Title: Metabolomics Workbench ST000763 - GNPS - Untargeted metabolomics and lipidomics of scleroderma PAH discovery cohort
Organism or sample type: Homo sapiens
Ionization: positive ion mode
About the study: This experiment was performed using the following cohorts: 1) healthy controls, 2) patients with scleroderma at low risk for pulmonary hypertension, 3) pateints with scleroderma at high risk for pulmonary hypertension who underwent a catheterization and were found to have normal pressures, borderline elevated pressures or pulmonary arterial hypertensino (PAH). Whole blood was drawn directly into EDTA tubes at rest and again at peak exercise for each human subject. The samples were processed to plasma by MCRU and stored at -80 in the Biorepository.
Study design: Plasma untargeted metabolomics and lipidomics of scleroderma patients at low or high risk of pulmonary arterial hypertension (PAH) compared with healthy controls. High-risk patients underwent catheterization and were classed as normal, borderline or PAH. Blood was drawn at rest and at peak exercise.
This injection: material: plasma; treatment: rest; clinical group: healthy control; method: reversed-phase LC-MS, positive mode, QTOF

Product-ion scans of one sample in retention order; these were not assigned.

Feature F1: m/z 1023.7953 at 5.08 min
major, > 20 %: 675.5433 / 697.5230 / 1023.7915
minor, ≤ 20 %: 184.0730 / 514.4544 / 518.4981 / 519.4976 / 537.5159 / 638.4498 / 681.5501 / 698.5311 / 843.6018 / 1005.6514 / 1020.5132

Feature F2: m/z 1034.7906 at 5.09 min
major, > 20 %: 697.5245 / 1034.7898
minor, ≤ 20 %: 514.4586 / 638.4515 / 698.5280

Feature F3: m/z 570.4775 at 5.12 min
major, > 20 %: 100.1134 / 385.2066
minor, ≤ 20 %: 177.1128 / 279.2296 / 297.2434 / 367.1997 / 371.2262 / 450.2151 / 459.0224 / 512.4697 / 517.4550 / 535.4571 / 553.4403 / 553.4835

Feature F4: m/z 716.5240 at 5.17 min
major, > 20 %: 184.0735 / 617.1805 / 716.5176
minor, ≤ 20 %: 162.9559 / 383.2497 / 467.3844 / 524.5027 / 540.4741 / 558.1736 / 616.1785 / 648.5014 / 650.4708 / 657.3932 / 707.5585

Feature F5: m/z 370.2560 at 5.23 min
major, > 20 %: 162.9474 / 262.2613 / 361.2499 / 370.2579
minor, ≤ 20 %: 86.0985 / 118.9225 / 184.0793 / 222.0176 / 222.0359 / 262.2523

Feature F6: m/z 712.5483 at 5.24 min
major, > 20 %: 184.0736 / 540.4763 / 664.4649 / 701.5591
minor, ≤ 20 %: 59.0627 / 146.9801 / 262.2480 / 330.0389 / 500.4964 / 518.4780 / 683.0107 / 683.5457 / 695.5121 / 702.5666

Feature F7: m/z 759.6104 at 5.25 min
major, > 20 %: 184.0737 / 701.5580
minor, ≤ 20 %: 683.5501 / 759.6010

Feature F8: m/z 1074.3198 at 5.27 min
major, > 20 %: 723.5386 / 724.5469 / 1074.3180
minor, ≤ 20 %: 540.4808 / 664.4696 / 665.4663 / 1053.7145

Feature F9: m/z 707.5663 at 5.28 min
major, > 20 %: 707.5605
minor, ≤ 20 %: 184.0708 / 474.4584 / 494.4907 / 500.4783 / 518.4815 / 524.5018 / 648.4922 / 678.0122

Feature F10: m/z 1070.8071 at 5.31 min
major, > 20 %: 1070.8019
minor, ≤ 20 %: 104.1075 / 621.3605 / 679.4037 / 680.3937 / 720.5280 / 723.5388 / 723.5801 / 724.5436 / 726.4894 / 863.5220 / 1010.5999 / 1052.7859 / 1067.2793

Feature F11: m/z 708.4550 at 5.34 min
major, > 20 %: 88.1132 / 621.3470
minor, ≤ 20 %: 88.0766 / 415.1844 / 525.5037 / 632.3450 / 649.4837 / 690.3954 / 691.3563

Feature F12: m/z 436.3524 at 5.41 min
major, > 20 %: 149.0237 / 167.0318 / 391.2795
minor, ≤ 20 %: 57.0701 / 57.0792 / 71.0855 / 84.0823 / 121.0304 / 149.0442 / 251.1483 / 261.1366 / 279.1578 / 353.2239 / 406.7600
